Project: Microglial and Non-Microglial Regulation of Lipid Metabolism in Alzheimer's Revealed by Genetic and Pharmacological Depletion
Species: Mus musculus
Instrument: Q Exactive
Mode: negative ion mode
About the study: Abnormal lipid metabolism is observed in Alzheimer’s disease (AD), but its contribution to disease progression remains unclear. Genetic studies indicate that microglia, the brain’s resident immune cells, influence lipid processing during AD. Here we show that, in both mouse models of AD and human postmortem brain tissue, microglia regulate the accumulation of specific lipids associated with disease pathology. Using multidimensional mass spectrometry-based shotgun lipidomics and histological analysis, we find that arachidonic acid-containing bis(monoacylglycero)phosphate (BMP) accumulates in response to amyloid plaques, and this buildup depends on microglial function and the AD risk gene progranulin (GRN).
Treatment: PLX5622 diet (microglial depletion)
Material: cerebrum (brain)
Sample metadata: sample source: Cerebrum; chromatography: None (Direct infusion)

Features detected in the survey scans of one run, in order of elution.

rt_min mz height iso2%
0.73 835.584 6.5e4 -
0.73 802.406 6.4e4 -
0.73 701.943 6.2e4 -
0.73 789.476 6.2e4 -
0.73 712.484 4.9e4 -
0.73 719.397 4.9e4 -
0.73 783.436 4.7e4 -
0.73 810.557 3.9e4 -
0.74 845.608 6.2e4 -
0.74 865.570 5.4e4 -
0.74 799.430 4.9e4 -
0.74 758.386 4.6e4 -
0.75 780.528 8.4e4 -
0.75 807.547 8.4e4 -
0.75 843.432 6.4e4 -
0.75 675.485 6.3e4 -
0.75 690.386 6.2e4 -
0.75 578.273 5.8e4 -
0.75 760.468 5.7e4 -
0.75 916.919 5.0e4 -
0.75 736.438 4.8e4 -
0.75 666.297 4.7e4 -
0.75 644.385 4.4e4 -
0.76 813.581 8.2e4 -
0.76 809.612 7.4e4 -
0.76 735.441 6.1e4 -
0.76 976.421 5.1e4 -
0.76 797.514 4.9e4 -
0.78 801.545 7.7e4 -
0.78 841.499 7.6e4 -
0.78 966.916 7.4e4 -
0.78 691.294 6.0e4 -
0.78 823.529 5.4e4 -
0.78 645.387 5.0e4 -
0.78 575.466 4.8e4 -
0.78 572.353 4.0e4 -
0.79 781.518 7.2e4 -
0.79 870.620 6.4e4 -
0.79 868.430 4.7e4 -
0.79 787.394 4.7e4 -
0.79 557.455 4.2e4 -
0.80 728.511 8.0e4 -
0.80 620.919 8.0e4 -
0.80 636.286 7.8e4 -
0.80 664.426 7.3e4 -
0.80 726.438 5.7e4 -
0.80 781.531 5.6e4 -
0.80 880.503 5.4e4 -
0.80 575.315 5.4e4 -
0.80 785.993 5.2e4 -
0.81 889.482 6.7e4 -
0.81 566.952 5.8e4 -
0.81 798.644 4.6e4 -
0.81 836.941 4.4e4 -
0.81 768.529 4.4e4 -
0.83 718.401 7.1e4 -
0.83 711.476 6.0e4 -
0.84 765.524 5.6e4 -
0.84 683.500 5.3e4 -
0.84 651.627 4.8e4 -
0.84 562.518 4.8e4 -
0.84 593.492 4.3e4 -
0.85 586.495 8.2e4 -
0.85 908.639 7.3e4 -
0.85 967.922 6.9e4 -
0.85 758.495 5.8e4 -
0.85 818.838 5.7e4 -
0.85 993.925 5.6e4 -
0.85 777.361 5.4e4 -
0.85 605.455 5.3e4 -
0.85 959.420 5.1e4 -
0.85 729.561 5.0e4 -
0.85 708.934 6.8e4 -
0.85 795.549 6.0e4 -
0.85 655.308 5.1e4 -
0.85 865.570 4.2e4 -
0.85 910.935 3.9e4 -
0.86 909.424 8.2e4 -
0.86 600.944 7.9e4 -
0.86 814.594 6.4e4 -
0.86 840.933 5.1e4 -
0.86 770.950 4.5e4 -
0.86 729.455 4.5e4 -
0.87 660.952 5.6e4 -
0.87 669.456 4.6e4 -
0.89 718.401 4.4e4 -
0.91 623.525 5.8e4 -
0.92 668.444 5.2e4 -
0.92 976.782 5.1e4 -
0.92 618.330 4.1e4 -
0.92 890.929 8.2e4 -
0.92 645.387 5.3e4 -
0.92 868.948 4.6e4 -
0.92 745.556 4.4e4 -
0.92 705.407 4.3e4 -
0.92 810.438 4.2e4 -
0.92 859.426 3.1e4 -
0.94 656.942 4.0e4 -
0.94 585.451 3.6e4 -
0.95 566.952 5.3e4 -
0.95 998.828 3.8e4 -
0.96 601.950 7.6e4 -
0.96 768.955 4.2e4 -
0.97 818.434 4.7e4 -
0.97 893.428 3.9e4 -
0.98 558.953 5.2e4 -
0.98 796.986 4.4e4 -
0.99 659.402 4.6e4 -
0.99 819.515 4.5e4 -
0.99 759.477 3.9e4 -
0.99 658.939 3.5e4 -
0.99 657.484 3.1e4 -
1.02 877.625 8.4e4 -
1.02 623.466 7.2e4 -
1.02 651.947 6.9e4 -
1.02 781.531 5.5e4 -
1.02 871.531 5.4e4 -
1.02 782.532 5.3e4 -
1.02 566.440 4.9e4 -
1.03 759.977 8.2e4 -
1.03 586.495 8.1e4 -
1.03 708.934 6.7e4 -
1.03 860.542 6.2e4 -
1.03 753.373 6.0e4 -
1.03 550.518 5.6e4 -
1.03 734.970 5.0e4 -
1.03 783.436 4.7e4 -
1.03 608.951 4.6e4 -
1.03 651.405 4.2e4 -
1.03 575.315 3.8e4 -
1.04 997.825 8.5e4 -
1.04 807.533 8.2e4 -
1.04 747.495 7.8e4 -
1.04 755.405 7.4e4 -
1.04 555.439 6.6e4 -
1.04 801.433 6.6e4 -
1.04 789.476 6.5e4 -
1.04 821.854 6.4e4 -
1.04 966.916 6.3e4 -
1.04 703.516 5.9e4 -
1.04 720.516 5.6e4 -
1.04 796.483 5.3e4 -
1.04 701.943 5.2e4 -
1.04 571.289 5.0e4 -
1.04 813.582 4.9e4 -
1.04 610.539 4.7e4 -
1.04 723.515 4.5e4 -
1.04 613.269 4.0e4 -
1.05 695.461 7.9e4 -
1.05 593.491 4.6e4 -
1.05 799.430 4.1e4 -
1.06 840.933 5.7e4 -
1.06 916.849 4.5e4 -
1.06 850.521 4.3e4 -
1.06 712.986 4.4e4 -
1.06 838.443 4.2e4 -
1.07 604.313 7.0e4 -
1.07 644.385 5.8e4 -
1.08 729.543 6.8e4 -
1.08 808.664 6.5e4 -
1.08 847.530 6.1e4 -
1.08 679.358 5.6e4 -
1.08 745.556 5.4e4 -
1.09 591.950 5.4e4 -
1.09 733.934 5.1e4 -
1.09 664.426 4.7e4 -
1.10 733.483 8.0e4 -
1.10 724.945 6.7e4 -
1.10 835.563 6.1e4 -
1.10 671.384 5.1e4 -
1.10 719.398 4.6e4 -
1.10 566.440 3.7e4 -
1.11 601.950 8.2e4 -
1.11 759.435 5.9e4 -
1.11 639.461 4.9e4 -
1.11 655.549 4.8e4 -
1.11 810.558 4.8e4 -
1.11 718.401 4.7e4 -
1.11 710.372 4.2e4 -
1.11 795.515 4.1e4 -
1.13 713.993 7.8e4 -
1.13 675.398 6.1e4 -
1.13 808.568 6.0e4 -
1.13 959.923 5.7e4 -
1.13 798.644 5.2e4 -
1.13 562.518 4.9e4 -
1.13 822.544 4.8e4 -
1.13 780.529 8.0e4 -
1.13 843.432 7.6e4 -
1.13 909.927 7.3e4 -
1.13 834.932 7.2e4 -
1.13 781.517 7.1e4 -
1.13 911.558 6.9e4 -
1.13 862.554 6.5e4 -
1.13 853.576 6.5e4 -
1.13 974.916 6.2e4 -
1.13 691.943 6.1e4 -
1.13 880.504 6.0e4 -
1.13 771.476 5.7e4 -
1.13 690.387 5.5e4 -
1.13 770.951 5.3e4 -
1.13 589.460 5.1e4 -
1.13 998.828 4.9e4 -
1.13 557.455 4.8e4 -
1.13 988.842 4.6e4 -
1.13 603.388 4.4e4 -
1.13 621.450 4.3e4 -
1.13 768.528 4.2e4 -
1.14 902.636 6.8e4 -
1.14 893.428 6.3e4 -
1.14 768.543 6.2e4 -
1.14 623.525 6.2e4 -
1.14 647.463 5.4e4 -
1.14 572.352 4.5e4 -
1.15 728.511 6.7e4 -
1.15 781.531 6.5e4 -
1.15 758.495 5.3e4 -
1.16 880.607 5.8e4 -
1.16 777.361 5.2e4 -
1.16 814.594 5.2e4 -
1.17 651.405 5.1e4 -
1.17 701.943 4.4e4 -
1.17 970.936 4.1e4 -
1.18 891.921 8.6e4 -
1.18 859.427 5.4e4 -
1.18 821.855 4.0e4 -
1.20 678.402 8.3e4 -
1.20 595.492 8.1e4 -
1.20 918.489 7.7e4 -
1.20 550.518 6.9e4 -
1.20 783.436 6.5e4 -
1.20 824.937 6.0e4 -
1.20 959.420 5.9e4 -
1.20 583.331 5.8e4 -
1.20 627.357 5.7e4 -
1.20 718.401 5.3e4 -
1.20 675.485 4.8e4 -
1.20 618.447 4.6e4 -
1.20 823.530 4.2e4 -
1.20 630.958 7.1e4 -
1.20 741.941 6.7e4 -
1.20 591.950 5.8e4 -
1.20 674.949 5.5e4 -
1.20 604.313 5.3e4 -
1.20 818.434 5.2e4 -
1.20 818.839 4.6e4 -
1.20 714.497 4.2e4 -
1.20 954.840 4.1e4 -
1.21 703.192 6.7e4 -
1.21 710.444 6.1e4 -
1.21 626.445 4.0e4 -
1.24 765.525 8.3e4 -
1.24 908.639 7.4e4 -
1.24 877.625 7.2e4 -
1.24 902.637 6.6e4 -
1.24 796.483 6.2e4 -
1.24 901.426 6.2e4 -
1.24 990.922 5.8e4 -
1.24 906.925 5.6e4 -
1.24 843.456 5.4e4 -
1.24 743.541 4.9e4 -
1.24 976.782 4.7e4 -
1.24 573.274 4.6e4 -
1.24 557.456 4.4e4 -
1.24 867.540 4.4e4 -
1.24 948.838 4.4e4 -
1.25 598.359 8.6e4 -
1.25 740.008 7.9e4 -
1.25 747.495 7.2e4 -
1.25 609.451 6.9e4 -
1.25 966.916 6.0e4 -
1.25 719.397 5.8e4 -
1.25 860.542 5.7e4 -
1.25 777.362 5.4e4 -
1.25 760.468 5.2e4 -
1.25 566.440 5.2e4 -
1.25 575.316 5.1e4 -
1.25 916.920 5.0e4 -
1.26 782.532 4.3e4 -
1.26 795.515 4.1e4 -
1.26 910.936 4.5e4 -
1.26 893.931 3.6e4 -
1.26 551.954 3.5e4 -
1.27 729.542 4.3e4 -
1.28 676.441 8.0e4 -
1.28 870.620 6.9e4 -
1.28 859.428 6.0e4 -
1.28 771.978 5.5e4 -
1.28 635.449 4.9e4 -
1.28 685.319 3.7e4 -
1.29 558.953 6.6e4 -
1.29 974.916 4.6e4 -
1.31 717.525 3.9e4 -
1.32 834.568 7.2e4 -
1.32 729.455 6.8e4 -
1.32 830.590 5.6e4 -
1.32 645.387 4.4e4 -
1.32 942.421 3.9e4 -
1.33 776.507 7.9e4 -
1.33 893.619 7.8e4 -
1.33 733.413 7.1e4 -
1.33 835.564 6.7e4 -
1.33 685.515 6.5e4 -
1.33 758.495 5.7e4 -
1.33 733.934 5.5e4 -
1.33 779.576 5.3e4 -
1.33 927.934 4.9e4 -
1.33 795.571 4.6e4 -
1.33 771.476 4.2e4 -
1.33 743.540 4.0e4 -
1.33 976.421 7.6e4 -
1.33 565.537 5.2e4 -
1.33 623.570 4.8e4 -
1.33 599.319 4.6e4 -
1.33 865.570 4.3e4 -
1.33 592.479 4.3e4 -
1.33 798.644 4.2e4 -
1.33 660.551 4.2e4 -
1.33 723.514 4.1e4 -
1.33 884.426 3.8e4 -
1.33 736.439 3.5e4 -
1.33 712.986 3.5e4 -
1.34 678.463 8.5e4 -
1.34 600.944 7.8e4 -
1.34 691.944 7.6e4 -
1.34 809.612 6.0e4 -
1.34 775.530 5.9e4 -
1.34 998.828 5.3e4 -
1.34 566.952 5.3e4 -
1.34 992.416 5.2e4 -
1.34 671.383 4.9e4 -
1.34 847.529 4.6e4 -
1.34 683.500 4.5e4 -
1.34 589.460 4.3e4 -
1.34 796.483 4.1e4 -
1.34 831.414 4.0e4 -
1.35 658.938 5.8e4 -
1.36 780.528 6.4e4 -
1.36 593.492 6.3e4 -
1.36 550.518 6.3e4 -
1.36 808.568 4.5e4 -
1.36 983.844 4.2e4 -
1.37 819.535 5.2e4 -
1.37 728.511 5.2e4 -
1.37 613.301 4.8e4 -
1.37 720.516 4.2e4 -
1.38 635.449 4.3e4 -
1.39 889.482 5.6e4 -
1.39 810.558 3.6e4 -
1.40 841.926 7.8e4 -
1.40 956.921 6.9e4 -
1.40 608.951 6.9e4 -
1.40 809.432 6.3e4 -
1.40 870.944 5.9e4 -
1.40 806.931 5.7e4 -
1.40 703.192 5.1e4 -
1.40 575.315 4.2e4 -
1.40 827.942 4.0e4 -
1.40 942.420 3.9e4 -
1.40 587.502 3.3e4 -
1.40 643.445 8.2e4 -
1.40 834.561 8.1e4 -
1.40 680.955 7.1e4 -
1.40 741.941 5.5e4 -
1.40 734.970 5.5e4 -
1.41 630.958 5.9e4 -
1.41 626.444 4.7e4 -
1.41 774.936 3.6e4 -
1.43 859.427 6.3e4 -
1.43 656.942 4.1e4 -
1.43 711.379 3.5e4 -
1.44 651.947 7.7e4 -
1.44 768.437 5.4e4 -
1.44 618.447 3.1e4 -
1.47 959.923 5.8e4 -
1.47 750.480 5.3e4 -
1.47 733.934 4.7e4 -
1.47 924.922 4.3e4 -
1.47 910.936 3.9e4 -
1.47 861.232 8.5e4 -
1.47 794.545 7.9e4 -
1.47 566.440 7.5e4 -
1.47 941.802 7.3e4 -
1.47 710.444 6.7e4 -
1.47 777.562 6.6e4 -
1.47 729.542 5.9e4 -
1.47 760.440 5.9e4 -
1.47 765.524 5.7e4 -
1.47 603.388 5.6e4 -
1.47 908.639 5.6e4 -
1.47 781.518 5.3e4 -
1.47 627.357 5.1e4 -
1.47 775.530 4.5e4 -
1.47 583.331 4.5e4 -
1.47 850.521 4.4e4 -
1.47 988.841 4.4e4 -
1.47 675.398 4.3e4 -
1.47 655.549 4.2e4 -
1.47 865.571 4.2e4 -
1.48 814.595 6.5e4 -
